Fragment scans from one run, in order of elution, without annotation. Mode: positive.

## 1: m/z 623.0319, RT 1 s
strong (>30%): 477.9885 540.0071 623.0314
medium (5-30%): 289.9406 331.9521 351.9590 353.9553 393.9720 413.9747 415.9731 455.9886 457.9839 475.9931 541.0132 558.0176 559.0211
weak (<5%): 245.9377 287.9454 291.9379 333.9520 373.9591 478.9884

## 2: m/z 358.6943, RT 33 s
strong (>30%): 129.1015 130.0867 142.1229 147.1123 187.1424 199.1080 227.1021 240.1356 258.1422 276.1518
medium (5-30%): 130.1081 152.1099 181.0959 183.1122 195.1130 215.1364 222.1157 231.1015 244.1313 246.1566 259.1483 356.1416

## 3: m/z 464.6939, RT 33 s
strong (>30%): 181.1077 209.1025 244.1288
medium (5-30%): 110.0733 115.0887 129.1015 130.0497 147.0784 148.0800 166.0586 192.0748 197.1292 201.1179 209.1433 210.1059 217.0800 227.1029 237.1271 243.1328 245.1240 308.1681 423.1969

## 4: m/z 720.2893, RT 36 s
strong (>30%): 244.1296 330.1274
medium (5-30%): 147.0775 245.1332 263.0691 378.0962 477.1656 656.2906 720.2920
weak (<5%): 182.0437 215.1011

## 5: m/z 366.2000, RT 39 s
strong (>30%): 129.1042 173.1320 226.1193 244.1254 248.1627 284.1208
medium (5-30%): 110.0737 111.0772 129.0759 141.1056 155.1130 157.0943 169.0999 182.0802 201.1224 209.0937 215.1382 266.1393 285.1282 315.1608 333.1741 363.1829

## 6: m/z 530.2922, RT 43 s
strong (>30%): 171.1121 228.1341
medium (5-30%): 129.1035 133.0618 143.1191 157.0979 183.1109 187.0731 200.1380 204.0986 229.1366 299.1736 299.2064 327.2021
weak (<5%): 254.1503 271.1805 530.2936

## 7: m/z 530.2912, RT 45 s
strong (>30%): 171.1134 228.1343
medium (5-30%): 129.1025 133.0601 143.1186 157.0970 183.1134 187.0691 200.1411 204.0985 229.1366 299.1702 299.2063 327.2017
weak (<5%): 172.1201 300.2072

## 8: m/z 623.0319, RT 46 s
strong (>30%): 477.9880 540.0055 558.0193 623.0305
medium (5-30%): 287.9503 289.9362 290.9250 331.9510 351.9605 353.9572 393.9712 413.9758 415.9697 455.9832 457.9868 475.9940 478.9901 541.0035 557.9517
weak (<5%): 269.9366 274.9334 559.0182

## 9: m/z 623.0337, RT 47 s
strong (>30%): 477.9878 540.0060 558.0184 623.0317
medium (5-30%): 289.9441 331.9535 351.9592 353.9548 371.9659 373.9590 393.9695 413.9791 415.9685 455.9875 457.9853 475.9954 478.9780 493.9997 541.0044
weak (<5%): 204.9749 269.9379 287.9460

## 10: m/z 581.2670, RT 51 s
strong (>30%): 156.0777 227.1142
medium (5-30%): 110.0722 157.0787 166.0568 185.0531 209.1027 242.0791 327.1606 355.1586 581.2704
weak (<5%): 159.0766 192.0770 371.2047 397.2220

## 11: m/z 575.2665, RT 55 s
strong (>30%): 213.0867 284.1237 401.2047
medium (5-30%): 118.0868 147.0746 159.0807 185.0907 187.0727 189.1261 214.0959 217.0793 254.1140 256.1288 285.1252 300.1156 304.1502 348.1563 402.2069 458.1826
weak (<5%): 175.0712 186.1243 302.1365

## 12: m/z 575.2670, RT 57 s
strong (>30%): 213.0868 284.1238 401.2004
medium (5-30%): 147.0760 185.0914 187.0711 189.1236 214.0902 230.1131 256.1268 285.1324 300.1141 302.1358 304.1507 337.1898 383.1936 402.2007 458.1930

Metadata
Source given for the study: animalia
MS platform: maXis
Preparation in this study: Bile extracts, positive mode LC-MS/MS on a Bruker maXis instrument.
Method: positive mode LC-MS/MS, maXis
Material: bile
Study: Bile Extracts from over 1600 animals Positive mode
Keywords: Bile Acids, Animals, Bile Salts
